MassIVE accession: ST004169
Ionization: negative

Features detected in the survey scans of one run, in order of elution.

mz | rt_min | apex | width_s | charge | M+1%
225.023 | 23.86 | 2.0e5 | 68 | - | -
93.000 | 23.86 | 1.8e5 | 37 | - | -
330.027 | 23.86 | 1.6e5 | 59 | - | -
112.998 | 23.86 | 1.0e5 | 10 | - | -
139.937 | 23.89 | 1.4e6 | 159 | - | -
261.016 | 23.89 | 7.7e5 | 35 | - | -
158.125 | 23.89 | 5.6e5 | 108 | - | -
144.109 | 23.89 | 4.9e5 | 67 | - | -
149.987 | 23.89 | 4.7e5 | 23 | - | -
820.566 | 23.89 | 4.6e5 | 137 | - | -
248.079 | 23.89 | 2.9e5 | 43 | - | -
143.509 | 23.89 | 2.1e5 | 23 | - | -
135.511 | 23.89 | 2.0e5 | 35 | - | -
200.172 | 23.89 | 1.7e5 | 84 | - | -
173.080 | 23.89 | 1.2e5 | 35 | - | -
277.994 | 23.93 | 1.6e6 | 17 | 1 | 11
91.021 | 23.93 | 1.2e6 | 94 | - | -
303.026 | 23.93 | 4.0e5 | 49 | - | -
293.053 | 23.93 | 2.3e5 | 23 | - | -
163.506 | 23.93 | 2.3e5 | 19 | - | -
159.001 | 23.93 | 1.7e5 | 35 | - | -
161.928 | 23.93 | 1.7e5 | 19 | - | -
306.036 | 23.93 | 1.4e5 | 16 | - | -
152.497 | 23.93 | 1.2e5 | 8 | - | -
127.014 | 23.93 | 1.0e5 | 17 | - | -
106.040 | 23.96 | 1.7e6 | 8 | - | -
83.024 | 23.96 | 1.4e6 | 11 | - | -
328.021 | 23.96 | 7.0e5 | 31 | - | -
100.039 | 23.96 | 2.1e5 | 72 | - | -
134.034 | 23.96 | 2.1e5 | 57 | - | -
92.024 | 23.96 | 1.9e5 | 65 | - | -
152.011 | 23.96 | 1.5e5 | 27 | - | -
210.025 | 23.96 | 1.3e5 | 15 | - | -
244.036 | 23.99 | 7.0e5 | 33 | - | -
208.015 | 23.99 | 3.5e5 | 45 | - | -
198.012 | 23.99 | 2.8e5 | 31 | - | -
821.569 | 23.99 | 2.7e5 | 92 | - | -
159.101 | 23.99 | 1.8e5 | 41 | - | -
170.017 | 23.99 | 1.6e5 | 27 | - | -
251.051 | 23.99 | 1.5e5 | 21 | - | -
